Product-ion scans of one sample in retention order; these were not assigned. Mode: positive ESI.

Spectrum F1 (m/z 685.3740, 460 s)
Top (>60%): m/z 325.1304	355.1790	371.1744
High (25-60%): m/z 311.1516	685.3816
Mid (5-25%): m/z 326.1340	326.1755	327.1827	337.1687	338.1743	339.1460	353.1629	356.1831	641.3849

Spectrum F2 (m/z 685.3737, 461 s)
Top (>60%): m/z 325.1308	355.1788	371.1747
High (25-60%): m/z 311.1505	353.1635
Mid (5-25%): m/z 326.1344	326.1745	337.1673	338.1740	339.1459	339.1814	354.1691	356.1819	372.1757

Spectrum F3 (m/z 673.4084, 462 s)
Top (>60%): m/z 355.1792
High (25-60%): m/z 325.1300	326.1738	339.1822	356.1833	357.1937	359.2099	371.1746	671.3942	673.4108
Mid (5-25%): m/z 257.0995	338.1742	341.1964	373.1898

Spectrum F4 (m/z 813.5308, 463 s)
Top (>60%): m/z 527.2965	813.5312
Mid (5-25%): m/z 154.9855	184.0523	528.3001
Low (<5%): m/z 467.2784	529.3027

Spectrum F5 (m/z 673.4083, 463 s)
Top (>60%): m/z 325.1302	355.1793
High (25-60%): m/z 311.1503	339.1822	357.1929	371.1758	671.3971	673.4131
Mid (5-25%): m/z 326.1344	339.1461	343.2143	356.1832	359.2079	373.1906

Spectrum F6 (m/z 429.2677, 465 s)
Top (>60%): m/z 429.2683
Mid (5-25%): m/z 133.0730	161.1083	197.1091	209.1124	427.3341
Low (<5%): m/z 147.0924	150.0564	159.0971	175.0877	250.1612	311.2852	411.3171	427.2462

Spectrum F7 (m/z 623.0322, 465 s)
Top (>60%): m/z 540.0037	623.0315
High (25-60%): m/z 477.9846	558.0145
Mid (5-25%): m/z 289.9275	331.9438	351.9511	393.9651	413.9707	415.9662	455.9813	457.9814	475.9906	541.0053

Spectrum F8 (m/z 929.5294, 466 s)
Top (>60%): m/z 929.5281
Mid (5-25%): m/z 653.3141	679.3299
Low (<5%): m/z 104.0763	184.0516	451.2515	566.5493	567.5506	654.3123	680.3359	767.4727	926.7233	927.5217	927.5945

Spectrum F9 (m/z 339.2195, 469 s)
Top (>60%): m/z 339.2191
Mid (5-25%): m/z 105.0450	107.0544	119.0551	137.0296	145.0755	159.0924	175.0878	181.9665	196.0712	196.0947	209.0630	251.0815	296.1323

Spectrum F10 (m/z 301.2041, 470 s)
Top (>60%): m/z 105.0399	107.0549	119.0572	133.0751	145.0747	159.0933	163.0894	175.0903
High (25-60%): m/z 93.0374	121.0729	131.0587	143.0596	147.0909	157.0770

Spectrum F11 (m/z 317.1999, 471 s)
Top (>60%): m/z 93.0375	105.0387	107.0555	119.0563	131.0580	133.0746	143.0599	145.0774	159.0939
High (25-60%): m/z 135.0547	147.0927	161.0734	169.0777	171.0939

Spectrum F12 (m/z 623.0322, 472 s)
Top (>60%): m/z 540.0042	623.0313
High (25-60%): m/z 477.9841
Mid (5-25%): m/z 331.9438	351.9505	355.1789	393.9652	413.9721	415.9658	455.9826	475.9873	541.0052	558.0159	621.3838

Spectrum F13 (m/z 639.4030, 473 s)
Top (>60%): m/z 338.1756	339.1817
High (25-60%): m/z 639.4012
Mid (5-25%): m/z 186.0451	323.1863	324.1926	325.2006	337.1694	340.1870	341.1948	355.1792	500.4799	518.4884	637.3914

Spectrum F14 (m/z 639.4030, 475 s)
Top (>60%): m/z 338.1754	339.1817	639.3999
High (25-60%): m/z 500.4778	637.3872
Mid (5-25%): m/z 95.0527	175.0892	262.2385	323.1879	337.1678	340.1846	343.1773	355.1767	518.4889

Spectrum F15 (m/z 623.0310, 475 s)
Top (>60%): m/z 540.0040	623.0323
High (25-60%): m/z 477.9849	558.0153
Mid (5-25%): m/z 351.9513	393.9621	413.9723	415.9650	455.9836	457.9794	475.9873	541.0059
Low (<5%): m/z 331.9432	333.9406

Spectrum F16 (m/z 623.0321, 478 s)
Top (>60%): m/z 540.0040	623.0322
High (25-60%): m/z 477.9854
Mid (5-25%): m/z 331.9450	338.1754	339.1812	393.9622	413.9731	415.9666	455.9842	475.9896	478.9824	541.0085	558.0161

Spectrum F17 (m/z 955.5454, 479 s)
Top (>60%): m/z 955.5457
Mid (5-25%): m/z 679.3318
Low (<5%): m/z 338.1707	339.1823	347.0881	355.1809	371.1740	639.4031	653.3140	654.3122	680.3342	793.4987	794.4941	952.6103

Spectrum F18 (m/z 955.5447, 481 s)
Top (>60%): m/z 955.5450
Mid (5-25%): m/z 653.3154
Low (<5%): m/z 307.2141	339.1796	491.2617	639.3954	654.3191	655.3316	679.3270	705.3478	706.3488	793.4988	794.4934

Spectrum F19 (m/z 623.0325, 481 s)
Top (>60%): m/z 540.0040	623.0319
High (25-60%): m/z 477.9865	558.0163
Mid (5-25%): m/z 331.9427	338.1749	339.1823	351.9520	393.9636	413.9702	415.9650	455.9820	475.9889	541.0042

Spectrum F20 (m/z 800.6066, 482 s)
Top (>60%): m/z 800.6071
High (25-60%): m/z 184.0520
Mid (5-25%): m/z 104.0765	132.0745	185.0567	797.6237
Low (<5%): m/z 797.5014	798.5898

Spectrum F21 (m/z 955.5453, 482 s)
Top (>60%): m/z 955.5449
Mid (5-25%): m/z 653.3174
Low (<5%): m/z 184.0517	339.1827	355.1773	637.3818	639.3972	641.4223	654.3181	679.3234	705.3489	706.3547	793.4877	953.6068

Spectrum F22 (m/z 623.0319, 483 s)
Top (>60%): m/z 540.0040	623.0305
High (25-60%): m/z 477.9841	558.0144
Mid (5-25%): m/z 331.9443	338.1757	339.1819	393.9621	413.9686	415.9669	455.9813	457.9790	475.9899	541.0068

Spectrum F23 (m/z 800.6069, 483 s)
Top (>60%): m/z 184.0520	800.6053
Mid (5-25%): m/z 104.0764	132.0750	185.0557
Low (<5%): m/z 797.6301	798.5924

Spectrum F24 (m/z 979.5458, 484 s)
Top (>60%): m/z 979.5467
Mid (5-25%): m/z 677.3162	705.3486
Low (<5%): m/z 135.0890	184.0532	317.1919	339.1910	355.1736	375.1727	661.3638	663.3823	678.3225	975.6072	977.5881

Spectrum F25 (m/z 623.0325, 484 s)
Top (>60%): m/z 540.0042	623.0312
High (25-60%): m/z 477.9850
Mid (5-25%): m/z 289.9301	331.9430	338.1736	339.1818	393.9631	413.9709	415.9646	455.9816	475.9900	541.0082	558.0155

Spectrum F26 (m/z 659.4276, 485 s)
Top (>60%): m/z 657.4113	659.4273
High (25-60%): m/z 339.1828	341.1973	343.2143	355.1772	371.1748	373.1912	656.4013
Mid (5-25%): m/z 327.1803	356.1832	357.1913	516.5069	534.5251

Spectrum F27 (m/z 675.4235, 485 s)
Top (>60%): m/z 325.1303	341.1979	355.1780	371.1750	673.4098	675.4231
High (25-60%): m/z 339.1819	343.2140	356.1830	359.2061	373.1904	529.5162	547.5242	672.3990

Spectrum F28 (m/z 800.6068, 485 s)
Top (>60%): m/z 800.6065
High (25-60%): m/z 184.0525
Mid (5-25%): m/z 104.0762	132.0756	185.0550
Low (<5%): m/z 797.6230	798.5054	798.5908

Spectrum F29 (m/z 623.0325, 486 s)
Top (>60%): m/z 540.0029	623.0312
High (25-60%): m/z 477.9843
Mid (5-25%): m/z 331.9424	338.1757	339.1832	351.9501	393.9634	413.9698	415.9654	455.9813	475.9881	541.0066	558.0152

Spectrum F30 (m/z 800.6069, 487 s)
Top (>60%): m/z 800.6078
High (25-60%): m/z 184.0522
Mid (5-25%): m/z 104.0763	132.0759	185.0551
Low (<5%): m/z 797.5043	797.6334	798.5909

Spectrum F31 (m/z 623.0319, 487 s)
Top (>60%): m/z 540.0031	623.0312
High (25-60%): m/z 477.9862	558.0161
Mid (5-25%): m/z 309.2077	338.1757	339.1837	351.9497	393.9635	413.9724	415.9651	455.9839	475.9887	541.0082

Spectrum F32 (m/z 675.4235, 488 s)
Top (>60%): m/z 355.1784	371.1744	673.4099	675.4232
High (25-60%): m/z 339.1811	340.1885	341.1986	356.1830	373.1886	529.5156	547.5259	661.4088	672.3961
Mid (5-25%): m/z 387.1693

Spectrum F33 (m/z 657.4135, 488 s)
Top (>60%): m/z 339.1824	655.3997	657.4103
High (25-60%): m/z 341.1986	343.2144	355.1779	357.1944	654.5652	655.5689
Mid (5-25%): m/z 338.1737	340.1888	356.1849	371.1740	373.1925

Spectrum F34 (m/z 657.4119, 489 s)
Top (>60%): m/z 339.1839	655.4017	657.4116
High (25-60%): m/z 341.1987	343.2141	355.1796	357.1957	371.1753	654.5646
Mid (5-25%): m/z 340.1867	356.1832	373.1910	534.5248	655.5714

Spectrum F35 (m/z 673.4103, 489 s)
Top (>60%): m/z 355.1783	371.1734	528.5114	546.5231	671.3931	673.4114
High (25-60%): m/z 186.0444	262.2385	325.1289	339.1843	341.1966	356.1845	529.5140	547.5231

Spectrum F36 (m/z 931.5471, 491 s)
Top (>60%): m/z 931.5441
Mid (5-25%): m/z 184.0522	566.5510	655.3341
Low (<5%): m/z 163.0552	315.1813	489.2424	567.5522	679.3345	680.3321	928.5618	928.6968	929.5784	929.6854

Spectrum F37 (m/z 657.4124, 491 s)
Top (>60%): m/z 339.1839	355.1780	655.3995	657.4125
High (25-60%): m/z 340.1885	341.1982	357.1944	368.1818	654.5667
Mid (5-25%): m/z 356.1821	367.1786	371.1732	373.1869	655.5690

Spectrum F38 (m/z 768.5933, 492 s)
Top (>60%): m/z 184.0522
Mid (5-25%): m/z 185.0555	765.4573	766.4608	768.5941
Low (<5%): m/z 489.2426

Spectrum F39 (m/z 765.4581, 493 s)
Top (>60%): m/z 184.0522
Mid (5-25%): m/z 765.4575

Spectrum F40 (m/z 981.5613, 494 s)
Top (>60%): m/z 981.5605
Mid (5-25%): m/z 679.3311
Low (<5%): m/z 333.2313	339.1824	355.1801	365.1006	543.2869	680.3358	681.3365	705.3472	706.3473	819.5107	820.5102	979.6453

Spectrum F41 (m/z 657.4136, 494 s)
Top (>60%): m/z 339.1834	657.4152
High (25-60%): m/z 341.1984	355.1790	655.4072
Mid (5-25%): m/z 337.1673	338.1750	340.1878	343.2129	357.1948	371.1757	373.1906	654.5657	655.5717

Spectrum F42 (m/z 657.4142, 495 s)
Top (>60%): m/z 339.1831	355.1792	655.4086	657.4145
High (25-60%): m/z 341.1991	356.1825	357.1944	371.1763	654.5672
Mid (5-25%): m/z 337.1675	340.1877	343.2135	373.1895	655.5744

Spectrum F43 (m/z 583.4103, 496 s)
Top (>60%): m/z 119.0563	133.0743	145.0739	185.1122
High (25-60%): m/z 123.0520	147.0545	159.0934	161.1081	165.0688	171.0926	225.1469	297.1852	331.1747	580.5963

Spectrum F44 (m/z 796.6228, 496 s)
Top (>60%): m/z 184.0520
Mid (5-25%): m/z 104.0762	132.0744	185.0552	796.6247

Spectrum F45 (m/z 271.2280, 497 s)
Top (>60%): m/z 93.0371	105.0393	107.0556	109.0708	119.0562	121.0722	133.0746	135.0905	147.0918
High (25-60%): m/z 81.0355	95.0530	145.0767	159.0935	161.1085

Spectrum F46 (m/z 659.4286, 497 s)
Top (>60%): m/z 355.1790	657.4167	659.4279
High (25-60%): m/z 339.1843	341.2000	356.1851	357.1949	371.1751	373.1907
Mid (5-25%): m/z 340.1860	342.2042	343.1768	343.2149	656.4108

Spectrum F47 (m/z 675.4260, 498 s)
Top (>60%): m/z 355.1787	672.3983	673.4108	675.4266
High (25-60%): m/z 263.2428	337.1656	339.1833	340.1864	356.1844	357.1938	371.1739	373.1895	529.5165	547.5257

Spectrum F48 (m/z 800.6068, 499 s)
Top (>60%): m/z 800.6066
High (25-60%): m/z 184.0522
Mid (5-25%): m/z 104.0761	132.0749
Low (<5%): m/z 185.0548	797.6268	798.6212

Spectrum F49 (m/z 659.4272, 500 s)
Top (>60%): m/z 371.1743	657.4160	659.4282
High (25-60%): m/z 355.1787	357.1936
Mid (5-25%): m/z 327.1826	339.1817	341.1971	343.1791	343.2138	356.1834	372.1762	373.1896	656.4186

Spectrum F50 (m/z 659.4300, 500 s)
Top (>60%): m/z 659.4288
High (25-60%): m/z 355.1776	371.1751	657.4134
Mid (5-25%): m/z 339.1813	340.1880	341.1980	343.2127	356.1841	357.1936	372.1791	373.1889	638.4079	656.4139

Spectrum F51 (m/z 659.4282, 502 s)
Top (>60%): m/z 659.4290
High (25-60%): m/z 657.4146
Mid (5-25%): m/z 339.1847	341.1985	343.1814	343.2146	355.1783	356.1809	357.1945	371.1744	372.1784	373.1885	638.4120	656.4089

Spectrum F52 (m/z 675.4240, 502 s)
Top (>60%): m/z 675.4247
High (25-60%): m/z 325.1286	355.1781
Mid (5-25%): m/z 311.1502	339.1828	356.1867	371.1748	389.1855	529.5150	547.5272	617.3817	657.4151	672.3986	673.4146

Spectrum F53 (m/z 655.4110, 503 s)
Top (>60%): m/z 355.1774	655.4072
High (25-60%): m/z 339.1839	341.1999	357.1949	371.1746	637.4071	638.4113	653.3865
Mid (5-25%): m/z 323.1883	327.1839	343.1799	354.1689	652.5526

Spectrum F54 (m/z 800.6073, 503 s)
Top (>60%): m/z 800.6075
High (25-60%): m/z 184.0520
Mid (5-25%): m/z 104.0759	132.0748
Low (<5%): m/z 105.0803	178.0865	185.0551	361.2638	472.3586	797.6234	798.5964

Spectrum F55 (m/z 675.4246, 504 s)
Top (>60%): m/z 675.4240
High (25-60%): m/z 325.1301	355.1784	371.1729
Mid (5-25%): m/z 339.1832	341.1985	356.1823	373.1899	389.1841	529.5126	547.5280	617.3789	672.3986	673.4127

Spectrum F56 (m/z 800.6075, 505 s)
Top (>60%): m/z 800.6075
High (25-60%): m/z 184.0524
Mid (5-25%): m/z 104.0758	132.0746
Low (<5%): m/z 86.0628	105.0808	133.0782	178.0854	185.0566	186.0573	355.1790	544.3581	797.6279	798.5536

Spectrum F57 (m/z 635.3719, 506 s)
Top (>60%): m/z 337.1674
Mid (5-25%): m/z 338.1714	635.3719
Low (<5%): m/z 321.1722

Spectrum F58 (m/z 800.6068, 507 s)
Top (>60%): m/z 800.6064
Mid (5-25%): m/z 104.0761	132.0753	184.0521
Low (<5%): m/z 105.0786	178.0879	185.0542	355.1761	472.3545	544.3591	797.5151	797.6249	798.5205	798.6121

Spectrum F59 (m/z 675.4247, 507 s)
Top (>60%): m/z 325.1311	673.4153	675.4250
High (25-60%): m/z 311.1470	339.1816	355.1789	371.1763	617.3861	672.3995
Mid (5-25%): m/z 339.1492	356.1816	357.1912	373.1884	547.5260

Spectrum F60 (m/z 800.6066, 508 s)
Top (>60%): m/z 800.6060
Mid (5-25%): m/z 104.0762	132.0749	184.0524
Low (<5%): m/z 105.0790	178.0858	185.0561	779.5096	780.5151	797.5223	797.6382	798.5285	798.6118

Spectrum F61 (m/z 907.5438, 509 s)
Top (>60%): m/z 907.5441
Mid (5-25%): m/z 659.3645
Low (<5%): m/z 313.2623	314.2661	339.1844	347.0860	588.2329	589.2390	651.3046	652.2978	660.3651	661.3647	745.4914	905.6320

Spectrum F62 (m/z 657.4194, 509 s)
Top (>60%): m/z 339.1820	355.1791	654.5652	655.4026	657.4180
High (25-60%): m/z 338.1747	341.1985	357.1939	371.1739	655.5716
Mid (5-25%): m/z 323.1879	353.1622	356.1813	373.1891

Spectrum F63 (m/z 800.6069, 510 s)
Top (>60%): m/z 800.6075
Mid (5-25%): m/z 104.0760	132.0748	184.0518
Low (<5%): m/z 105.0792	133.0783	178.0855	185.0546	544.3611	797.5200	797.6309	798.5345

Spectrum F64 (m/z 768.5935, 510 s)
Top (>60%): m/z 184.0524
Mid (5-25%): m/z 185.0555	491.2580	768.5930
Low (<5%): m/z 517.2744

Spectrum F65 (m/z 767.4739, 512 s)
Top (>60%): m/z 184.0521	767.4728
Mid (5-25%): m/z 491.2585	492.2611	517.2737
Low (<5%): m/z 185.0548	518.2778

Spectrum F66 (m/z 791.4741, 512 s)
Top (>60%): m/z 791.4733
Mid (5-25%): m/z 184.0523	515.2593	516.2639	517.2744
Low (<5%): m/z 104.0765	146.9564	161.1099	243.0678	518.2793	731.4990	732.5027	788.6006	789.5194

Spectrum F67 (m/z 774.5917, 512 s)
Top (>60%): m/z 184.0521	774.5913
Mid (5-25%): m/z 104.0761	132.0744	185.0559

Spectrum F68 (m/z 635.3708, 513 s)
Top (>60%): m/z 321.1718
High (25-60%): m/z 337.1675
Mid (5-25%): m/z 322.1751	338.1703	339.1821	635.3706
Low (<5%): m/z 633.1495

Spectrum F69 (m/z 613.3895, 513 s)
Top (>60%): m/z 163.0513	299.1881	611.4255
High (25-60%): m/z 177.0687	281.1777	297.1715
Mid (5-25%): m/z 149.0335	175.1245	257.1379	300.1932	315.1833	355.1808	357.1950	610.5037

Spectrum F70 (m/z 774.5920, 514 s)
Top (>60%): m/z 184.0520	774.5903
Mid (5-25%): m/z 104.0757	132.0755	185.0551

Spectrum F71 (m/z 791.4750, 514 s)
Top (>60%): m/z 184.0520
High (25-60%): m/z 791.4769
Mid (5-25%): m/z 104.0758	146.9562	515.2575	607.5088	731.4987	732.5059	788.6017	789.5202
Low (<5%): m/z 185.0546	517.2722	585.5266

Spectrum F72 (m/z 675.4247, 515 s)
Top (>60%): m/z 355.1790
High (25-60%): m/z 232.1259	449.2614	675.4293
Mid (5-25%): m/z 163.0499	340.1913	343.1777	356.1831	371.1743	450.2629	529.5187	547.5247	657.4189	673.4250

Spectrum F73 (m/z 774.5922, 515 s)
Top (>60%): m/z 184.0520	774.5907
Mid (5-25%): m/z 104.0767	132.0749	185.0551

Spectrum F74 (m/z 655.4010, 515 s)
Top (>60%): m/z 655.4004
High (25-60%): m/z 355.1789	356.2134	371.1756
Mid (5-25%): m/z 84.9944	323.1866	339.1822	341.1995	353.1605	354.1704	357.2146	373.1927	652.4566	653.4103

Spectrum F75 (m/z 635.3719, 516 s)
Top (>60%): m/z 321.1710	337.1682
High (25-60%): m/z 338.1741	339.1813	632.4174	633.1464	633.4362	635.3726
Mid (5-25%): m/z 133.0751	135.0532	145.0746	175.0904	285.2104	323.1810

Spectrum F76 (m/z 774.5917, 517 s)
Top (>60%): m/z 184.0521	774.5915
Mid (5-25%): m/z 104.0761	132.0742	185.0559

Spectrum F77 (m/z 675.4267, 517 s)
Top (>60%): m/z 355.1793
High (25-60%): m/z 673.4468	675.4359
Mid (5-25%): m/z 339.1826	340.1904	343.1768	356.1810	371.1770	373.1902	449.2600	529.5127	547.5295	672.3976	672.4471

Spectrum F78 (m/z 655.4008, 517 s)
Top (>60%): m/z 355.1789	356.2120	655.4040
High (25-60%): m/z 339.1837	371.1767
Mid (5-25%): m/z 84.9946	248.1860	315.1856	338.1757	341.1982	357.2169	534.4852	637.4129	653.4173

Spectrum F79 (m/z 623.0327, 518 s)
Top (>60%): m/z 540.0035	623.0316
High (25-60%): m/z 477.9860	558.0151
Mid (5-25%): m/z 331.9405	337.1673	338.1740	355.1791	393.9640	413.9711	415.9670	455.9828	475.9884	541.0061

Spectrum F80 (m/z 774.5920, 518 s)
Top (>60%): m/z 774.5903
High (25-60%): m/z 184.0519
Mid (5-25%): m/z 104.0759	132.0736
Low (<5%): m/z 185.0551

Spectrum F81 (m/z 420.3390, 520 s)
Top (>60%): m/z 420.3383
Low (<5%): m/z 146.9546	166.1094	184.0510	184.8684	215.1648	261.1288	293.2796	317.1968	363.2041

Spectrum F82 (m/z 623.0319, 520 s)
Top (>60%): m/z 540.0038	623.0301
High (25-60%): m/z 477.9844	558.0150
Mid (5-25%): m/z 331.9424	337.1666	338.1729	393.9635	413.9695	415.9644	455.9847	475.9918	541.0060	621.4142

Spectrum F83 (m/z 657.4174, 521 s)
Top (>60%): m/z 655.3984
High (25-60%): m/z 355.1785	516.4750	534.4865	654.5671	657.4191
Mid (5-25%): m/z 262.2375	339.1826	356.1826	371.1748	535.4903	640.3751	641.3718	655.5671

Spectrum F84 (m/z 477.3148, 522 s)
Top (>60%): m/z 477.3147
High (25-60%): m/z 153.0304	171.0420	365.1857
Mid (5-25%): m/z 107.0183	125.0317	135.0164	154.0337	165.0687	305.1595	366.1852	417.2914
Low (<5%): m/z 253.0500	418.3011

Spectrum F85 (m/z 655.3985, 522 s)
Top (>60%): m/z 355.1781
High (25-60%): m/z 655.4012
Mid (5-25%): m/z 84.9952	262.2404	323.1859	339.1828	339.2408	341.1980	356.1830	516.4748	534.4863	639.4223	640.3730	653.4093

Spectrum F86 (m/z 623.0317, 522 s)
Top (>60%): m/z 540.0045	623.0313
High (25-60%): m/z 477.9851	558.0156
Mid (5-25%): m/z 331.9432	337.1672	338.1740	351.9524	393.9630	413.9686	415.9663	455.9817	475.9872	541.0054

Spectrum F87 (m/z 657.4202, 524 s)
Top (>60%): m/z 639.4230	654.5666
High (25-60%): m/z 339.1830	355.1792	357.1938	516.4749	534.4865	640.4298	655.4082	655.5723
Mid (5-25%): m/z 262.2385	341.1966	356.1851	641.4255

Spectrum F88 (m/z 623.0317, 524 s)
Top (>60%): m/z 540.0048	623.0309
High (25-60%): m/z 337.1692	477.9866	558.0150
Mid (5-25%): m/z 309.2052	331.9438	338.1761	393.9612	413.9691	415.9659	455.9825	475.9887	541.0087

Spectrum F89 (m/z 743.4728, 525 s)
Top (>60%): m/z 743.4732
High (25-60%): m/z 184.0520
Mid (5-25%): m/z 491.2590	493.2724
Low (<5%): m/z 185.0557	309.2285	313.2629	492.2608	494.2780	495.2858	561.4521

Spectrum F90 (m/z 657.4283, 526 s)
Top (>60%): m/z 654.5670	657.4308
High (25-60%): m/z 262.2373	355.1781	516.4745	534.4854	639.4222	655.4011	655.5676
Mid (5-25%): m/z 84.9940	339.1822	356.1837	401.1876	640.4274

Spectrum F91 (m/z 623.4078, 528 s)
Top (>60%): m/z 540.0034
High (25-60%): m/z 309.2066	337.1670	477.9848	558.0151	623.4096
Mid (5-25%): m/z 331.9459	338.1742	393.9632	413.9700	415.9663	455.9830	475.9906	541.0062

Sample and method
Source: Sarcophyton glaucum
MS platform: maXis
Preparation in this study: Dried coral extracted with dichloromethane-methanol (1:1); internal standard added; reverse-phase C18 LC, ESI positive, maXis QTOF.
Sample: latitude and longitude as deposited: 7.54 N, 134.47 E; genotype: clade D; material: soft coral tissue, dried; extract: dichloromethane-methanol (1:1); method: C18 reverse phase, ESI positive, maXis
Title: Sarcophyton coral samples from Palau
MassIVE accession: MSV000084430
